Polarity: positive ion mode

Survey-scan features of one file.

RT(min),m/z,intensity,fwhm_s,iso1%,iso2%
5.99,398.325,4.2e4,4,23,4
5.99,500.272,4.1e4,3,23,-
5.99,473.198,3.5e4,4,19,4
5.99,516.241,3.1e4,3,20,-
5.99,258.623,2.6e4,4,-,-
5.99,337.274,2.4e4,4,20,-
6.00,502.292,9.9e5,3,20,4
6.00,478.294,5.4e5,3,19,2
6.00,524.274,6.6e4,3,21,-
6.00,479.187,5.0e4,3,21,-
6.00,540.239,4.8e4,3,-,-
6.00,502.522,4.6e4,3,4,-
6.00,497.197,4.1e4,3,19,4
6.00,484.281,2.4e4,3,23,-
6.00,478.514,2.3e4,3,-,-
6.01,214.920,7.8e5,1,4,-
6.01,84.961,6.7e5,1,-,-
6.01,541.242,2.9e4,1,-,-
6.02,542.321,5.3e5,3,21,-
6.02,566.323,1.2e5,3,22,-
6.02,520.341,2.2e6,3,19,2
6.02,544.342,5.1e5,3,21,3
6.02,279.650,2.0e5,3,25,-
6.02,520.574,8.4e4,3,14,-
6.02,604.293,5.3e4,4,26,5
6.02,291.646,5.1e4,3,29,-
6.02,520.752,2.9e4,2,-,-
6.02,558.293,2.1e4,2,21,-
6.04,104.107,9.6e4,5,5,-
6.11,466.293,5.9e4,3,19,3
6.13,508.341,1.3e5,3,20,3
6.14,424.342,7.1e4,3,21,3
6.14,528.310,4.1e4,3,23,-
6.15,452.278,2.3e5,3,16,-
6.15,395.277,8.8e4,3,18,2
6.15,454.291,7.3e4,3,17,2
6.15,313.273,4.6e4,3,17,2
6.15,311.258,2.2e4,3,20,-
6.15,474.258,2.2e4,3,17,-
6.17,518.322,2.5e5,3,18,-
6.17,496.339,1.1e6,3,17,2
6.17,267.648,1.0e5,3,23,-
6.17,279.233,7.3e4,4,14,-
6.17,494.322,5.4e4,3,20,-
6.17,496.567,4.7e4,3,5,-
6.18,580.292,4.0e4,3,25,6
6.18,104.107,6.7e4,7,-,-
6.24,303.232,2.7e4,3,17,-
6.24,504.307,4.7e4,3,22,4
6.24,124.086,2.6e4,67,13,-
6.26,546.353,9.0e4,3,24,-
6.26,269.210,8.0e4,2,11,-
6.27,313.236,3.0e5,2,13,1
6.27,752.515,6.1e4,3,37,7
6.27,291.254,3.5e4,3,16,-
6.27,568.336,3.3e4,2,22,-
6.28,708.487,1.5e5,3,31,6
6.28,492.240,9.9e4,2,15,-
6.28,246.623,9.5e4,3,20,-
6.28,357.260,5.3e4,3,16,-
6.28,335.278,4.6e4,3,-,-
6.28,454.295,1.6e6,3,16,2
6.28,476.274,1.5e5,3,17,-
6.28,436.282,1.2e5,3,18,2
6.28,454.509,7.7e4,3,6,-
6.28,449.198,4.7e4,3,14,3
6.28,473.266,2.4e4,3,44,-
6.28,454.679,2.3e4,2,-,-
6.29,713.442,2.1e4,3,28,7
6.30,664.462,2.0e5,4,27,5
6.30,494.290,1.2e5,3,44,-
6.30,669.418,3.8e4,3,26,6
6.30,987.569,3.3e4,3,44,10
6.31,496.346,5.0e6,4,52,8
6.31,496.567,5.9e5,3,22,-
6.31,991.669,2.2e5,2,49,11
6.31,496.854,1.9e5,3,-,-
6.31,497.854,1.2e5,3,-,-
6.31,497.963,9.3e4,3,-,-
6.31,762.979,7.9e4,3,85,-
6.31,599.439,7.1e4,2,23,4
6.31,280.170,2.3e4,4,-,-
6.32,518.322,1.8e6,4,21,-
6.32,267.648,8.7e5,4,22,-
6.32,515.317,4.5e5,3,48,-
6.32,496.742,2.6e5,3,31,-
6.32,580.292,2.2e5,4,20,-
6.32,534.296,1.3e5,4,18,6
6.32,478.319,9.6e4,3,-,-
6.32,518.555,8.4e4,4,-,-
6.32,276.654,5.0e4,5,25,-
6.32,496.973,3.6e4,3,-,-
6.32,597.282,3.3e4,5,-,-
6.32,526.300,3.0e4,3,55,-
6.32,498.109,2.5e4,1,-,-
6.32,479.331,2.1e4,3,-,-
6.32,507.311,6.7e4,2,-,-
6.32,625.393,5.0e4,4,25,5
6.32,507.820,3.4e4,2,35,-
6.32,184.074,2.6e4,4,-,-
6.33,480.310,3.4e5,3,18,2
6.33,620.436,2.9e5,4,27,4
6.33,339.291,1.8e5,3,17,2
6.33,459.250,8.8e4,4,16,3
6.33,309.625,4.4e4,5,9,-
6.33,502.288,3.3e4,3,33,-
6.33,520.328,5.0e4,4,11,-
6.33,366.336,3.0e4,3,22,6
6.34,576.409,3.8e5,4,24,3
6.34,581.367,5.3e4,3,25,4
6.34,528.319,3.9e4,3,36,-
6.35,522.358,6.1e5,3,19,2
6.35,522.589,2.1e4,2,-,-
6.35,544.337,1.2e5,3,20,-
6.35,280.657,5.7e4,3,26,-
6.36,532.387,4.0e5,4,20,3
6.36,104.107,9.3e4,7,5,-
6.36,537.342,7.5e4,4,22,-
6.36,393.261,1.2e5,3,18,2
6.37,471.331,2.4e4,4,-,-
6.37,488.358,2.7e5,4,20,3
6.37,493.312,1.3e5,4,20,3
6.38,421.233,3.1e4,3,-,-
6.38,400.342,3.5e5,3,19,3
6.38,405.261,1.7e5,4,17,2
6.38,449.289,1.5e5,3,19,2
6.38,444.332,1.3e5,4,19,3
6.38,125.987,1.1e5,5,-,-
6.38,427.306,3.2e4,4,-,-
6.38,332.332,3.1e4,3,22,3
6.38,383.278,2.5e4,4,-,-
6.39,361.235,1.1e5,3,18,3
6.39,214.918,3.0e4,5,5,-
6.40,317.209,2.1e4,4,16,-
6.40,478.294,2.8e4,4,21,-
6.40,124.086,2.5e4,6,-,-
6.40,303.231,2.4e4,3,19,-
6.44,518.257,3.1e5,3,15,-
6.44,475.216,2.6e5,3,16,2
6.44,260.133,5.9e4,4,19,-
6.44,518.759,2.2e4,3,10,-
6.45,480.312,3.8e6,4,37,5
6.45,502.292,6.8e5,3,16,-
6.45,462.298,3.7e5,3,19,2
6.45,339.291,3.7e5,3,17,2
6.45,480.534,3.0e5,3,23,-
6.45,259.634,2.9e5,3,-,-
6.45,499.284,2.4e5,3,44,-
6.45,997.554,1.4e5,3,43,11
6.45,480.709,1.2e5,3,-,-
6.45,480.817,8.1e4,3,48,-
6.45,959.609,7.7e4,2,44,10
6.45,459.246,4.5e4,3,20,4
6.45,308.294,3.9e4,3,18,3
6.45,251.642,3.3e4,4,34,-
6.45,498.230,3.1e4,4,-,-
6.45,457.204,2.8e4,4,18,-
6.45,491.294,2.7e4,3,47,-
6.45,981.581,2.2e4,3,53,24
6.45,502.520,2.1e4,3,-,-
6.47,520.308,2.7e5,3,46,-
6.47,512.317,2.6e4,3,66,-
6.47,522.360,4.3e6,5,-,-
6.47,523.361,2.7e6,3,13,2
6.47,522.589,5.3e5,3,18,-
6.47,522.771,1.7e5,3,41,-
6.47,522.888,1.2e5,3,-,-
6.47,523.885,9.0e4,3,-,-
6.47,504.344,6.8e4,4,22,-
6.47,524.024,5.2e4,2,-,-
6.47,625.455,2.4e4,2,26,-
6.47,524.157,2.1e4,3,-,-
6.48,280.657,5.4e5,4,23,-
6.48,438.298,3.2e5,4,17,3
6.48,541.332,1.4e5,3,52,-
6.48,560.312,1.0e5,4,20,6
6.48,272.666,4.1e4,4,39,-
6.49,544.341,1.7e6,5,24,3
6.49,426.359,5.2e5,3,21,2
6.49,606.308,1.1e5,4,23,4
6.49,544.576,7.6e4,5,5,-
6.49,485.265,7.1e4,4,17,3
6.49,322.631,2.8e4,4,32,-
6.49,528.364,2.4e4,5,-,-
6.49,623.298,2.1e4,4,24,-
6.50,629.314,2.1e4,3,23,-
6.50,104.107,8.5e4,15,-,-
6.50,530.326,7.1e4,3,22,-
6.51,84.961,6.9e5,1,-,-
6.51,279.097,4.0e4,2,-,-
6.52,572.371,4.5e4,3,23,-
6.52,468.309,2.1e4,5,20,-
6.54,510.354,8.6e4,5,21,-
6.55,383.206,1.6e5,3,15,2
6.60,452.373,2.4e4,3,24,5
6.62,506.325,3.3e4,3,22,-
6.63,464.315,1.5e5,4,18,4
6.63,125.987,1.1e5,30,-,-
6.63,508.377,3.6e4,3,23,-
6.64,548.373,1.5e5,3,23,4
6.65,358.367,1.0e5,3,20,3
6.65,468.310,1.6e5,3,17,2
6.65,358.371,1.1e5,2,19,3
6.66,375.252,2.4e4,3,18,-
6.68,510.355,3.0e5,3,20,3
6.68,274.656,3.0e4,4,27,-
6.68,368.352,7.8e4,3,35,-
6.70,327.252,5.6e5,3,13,1
6.70,371.276,5.7e4,4,17,-
6.70,349.295,3.0e4,3,-,-
6.70,183.137,2.3e4,3,12,-
6.70,722.504,2.3e4,4,34,10
6.71,305.269,4.7e4,3,15,6
6.71,350.325,2.1e4,4,21,-
6.72,283.227,1.3e5,3,13,1
6.73,678.478,2.6e4,4,32,7
6.73,319.225,5.1e4,4,16,-
6.74,279.233,6.9e4,3,16,-
6.74,634.451,3.0e4,4,31,6
6.77,590.426,2.9e4,4,30,6
6.79,546.401,2.5e4,4,27,-
6.80,494.322,3.4e4,5,23,-
6.81,536.371,4.8e4,4,-,-
6.88,428.373,3.7e5,3,21,3
6.88,450.356,2.2e4,3,23,-
6.88,480.310,2.9e5,3,18,-
6.88,482.326,2.6e5,3,19,2
6.88,341.307,1.5e5,3,17,-
6.88,504.306,3.8e4,3,20,5
6.88,502.290,3.2e4,3,21,-
6.88,339.290,2.9e4,4,19,-
6.88,260.641,2.2e4,4,34,-
6.90,546.353,1.2e5,3,20,3
6.91,524.372,4.5e5,3,19,3
6.91,281.666,3.5e4,5,-,-
6.91,104.107,3.9e4,4,5,-
6.92,454.390,1.1e5,3,24,3
6.99,506.321,2.8e4,4,23,-
7.00,425.215,7.7e4,3,18,-
7.01,214.920,7.6e5,1,-,-
7.01,84.961,6.1e5,1,-,-
7.02,725.555,6.6e4,2,33,9
7.02,782.565,6.3e4,2,38,-
7.02,480.404,3.7e4,2,26,-
7.02,572.368,3.5e4,2,24,-
7.02,808.582,2.5e4,2,38,25
7.02,550.388,4.5e4,3,22,-
7.02,538.244,3.2e4,4,26,37
7.02,566.275,3.1e4,3,28,4
7.03,482.326,3.6e6,5,32,4
7.03,504.307,6.7e5,4,19,-
7.03,260.641,1.8e5,4,23,-
7.03,520.273,1.5e5,4,17,-
7.03,501.298,1.2e5,3,45,-
7.03,482.724,9.5e4,4,-,-
7.03,477.230,7.4e4,4,17,-
7.03,482.834,6.7e4,3,42,-
7.03,963.638,6.0e4,3,39,11
7.03,461.264,3.8e4,4,19,5
7.03,310.309,3.6e4,4,19,-
7.03,504.533,2.7e4,3,-,-
7.03,269.643,2.3e4,4,-,-
7.03,464.315,4.3e5,4,18,2
7.03,341.307,3.2e5,4,17,2
7.03,482.550,2.4e5,4,23,-
7.05,522.322,1.7e5,3,50,-
7.05,514.333,2.1e4,3,63,-
7.05,524.376,4.7e6,5,-,-
7.05,525.376,2.6e6,3,13,2
7.05,524.605,4.2e5,4,23,-
7.06,524.787,1.7e5,3,42,-
7.06,524.902,1.4e5,3,-,-
7.06,525.901,9.1e4,3,-,-
7.06,506.359,6.5e4,3,24,-
7.06,526.042,5.9e4,3,-,-
7.06,627.469,3.6e4,2,28,5
7.06,526.176,2.3e4,3,-,-
7.06,281.666,3.3e5,4,24,-
7.07,546.353,2.2e6,4,24,3
7.07,562.328,1.2e5,4,23,7
7.07,543.344,1.2e5,3,47,-
7.07,546.593,9.6e4,4,8,-
7.07,487.279,8.9e4,4,20,-
7.07,608.324,8.5e4,4,23,4
7.07,546.774,2.8e4,3,-,-
7.07,290.665,2.6e4,3,29,-
7.07,530.378,2.2e4,4,-,-
7.08,631.329,2.2e4,5,21,-
7.09,104.107,9.3e4,9,5,-
7.13,508.341,6.1e5,3,20,2
7.13,508.567,2.5e4,3,-,-
7.13,367.320,2.3e4,4,22,-
7.13,273.646,2.3e4,2,27,-
7.14,530.321,7.0e4,3,20,-
7.14,490.328,2.3e4,3,25,-
7.15,550.388,1.0e6,3,24,3
7.15,572.368,2.7e5,3,22,3
7.16,294.673,5.7e4,3,30,-
7.16,550.623,4.7e4,3,6,-
7.18,488.357,2.1e4,7,-,-
7.19,125.987,5.8e4,22,-,-
7.21,526.314,8.7e4,8,20,-
7.21,341.178,2.5e4,3,17,-
7.21,303.231,5.7e4,3,18,-
7.23,466.330,8.6e5,3,19,4
7.23,488.312,7.0e4,3,-,-
7.23,466.549,4.6e4,3,3,-
7.25,508.349,2.1e4,2,-,-
7.26,510.391,4.5e4,3,23,4
7.26,379.283,2.7e4,3,22,4
7.26,401.267,2.4e4,3,19,-
7.27,456.404,1.0e5,3,22,3
7.29,482.420,5.1e4,3,24,4
7.30,538.386,2.2e4,4,25,-
7.31,751.411,2.1e4,3,38,-
7.32,492.345,6.6e4,4,-,-
7.33,263.237,4.4e4,3,15,-
7.33,377.265,4.3e4,3,19,-
7.33,439.236,3.7e4,3,20,-
7.33,197.119,3.4e4,3,21,-
7.33,355.283,2.3e4,3,22,-
7.33,245.227,2.1e4,3,18,-
7.34,337.274,4.4e4,3,18,-
7.41,496.339,3.1e4,3,21,-
7.43,538.386,5.9e4,4,23,3
7.47,329.250,2.1e5,3,19,2
7.47,367.194,6.3e4,3,17,4
7.47,385.167,2.6e4,3,22,37
7.47,373.211,2.1e4,3,18,-
7.51,214.920,7.6e5,2,-,-
7.51,84.960,5.9e5,1,-,-
7.54,563.265,1.8e6,4,31,5
7.54,563.508,8.2e4,4,20,-
7.54,252.126,3.9e4,3,35,-
7.54,585.246,2.9e4,4,30,5
7.54,563.693,2.6e4,3,13,-
7.54,282.136,3.7e5,4,34,-
7.54,264.125,7.8e4,2,38,-
7.55,237.222,4.2e4,3,-,-
7.56,735.398,7.5e5,3,33,11
7.56,742.497,5.0e5,2,38,7
7.56,719.426,3.8e6,4,65,14
7.56,714.469,7.9e5,2,40,7
7.56,473.193,4.8e5,2,20,3
7.56,719.696,2.7e5,3,25,4
7.56,307.131,1.6e5,2,12,-
7.56,719.803,9.9e4,2,-,-
7.56,719.910,9.5e4,3,26,-
7.56,720.042,6.3e4,3,57,-
7.56,714.737,3.4e4,2,9,-
7.56,455.180,2.5e4,3,22,5
7.56,368.198,2.1e4,3,44,-
7.58,741.403,3.6e4,3,-,-
7.58,484.436,3.3e4,2,26,4
7.59,305.248,1.5e6,3,16,1
7.59,717.409,6.9e5,2,32,-
7.59,287.239,1.3e5,3,17,2
7.59,786.600,1.2e5,46,35,13
7.59,343.195,1.1e5,3,16,2
7.59,361.168,1.0e5,3,19,36
7.59,269.227,4.4e4,3,-,-
7.59,733.380,4.3e4,2,36,-
7.59,259.170,3.0e4,3,18,-
7.59,305.562,2.7e4,2,-,-
7.59,510.452,2.3e4,3,25,-
7.59,703.572,2.4e5,39,33,8
7.59,349.211,5.3e4,4,17,-
7.59,221.154,2.2e4,3,13,-
7.60,623.315,2.4e4,14,24,-
7.60,270.279,2.2e4,3,18,-
7.62,282.281,2.2e4,3,-,-
7.62,282.277,2.2e4,5,-,-
7.63,508.341,1.2e5,3,21,6
7.63,530.321,2.8e4,3,23,-
7.65,368.426,4.8e4,3,23,3
7.66,331.262,5.9e4,3,19,-
7.69,534.357,3.4e4,4,25,15
7.69,725.554,3.6e5,3,28,7
7.69,808.582,2.4e5,3,36,-
7.69,263.237,2.3e5,3,15,-
7.69,828.550,2.0e5,3,45,-
7.69,804.549,1.7e5,3,38,-
7.69,780.550,1.6e5,3,35,-
7.69,778.534,1.0e5,3,36,-
7.69,752.521,7.1e4,3,33,20
7.69,756.551,7.1e4,37,-,-
7.69,245.227,5.8e4,2,17,-
7.69,854.561,3.8e4,3,43,15
7.69,782.847,2.4e4,3,5,-
7.69,319.195,2.3e4,3,17,-
7.69,802.533,2.3e4,3,27,-
7.70,337.169,1.2e5,4,16,35
7.72,339.290,2.4e4,3,20,-
7.73,313.272,7.1e4,3,17,3
7.74,730.537,2.8e4,29,-,-
7.79,510.354,1.1e5,4,22,3
7.80,282.222,1.5e5,3,16,-
7.80,574.382,8.3e4,3,23,-
7.81,552.401,2.0e5,3,23,3
7.83,339.290,8.4e4,3,19,-
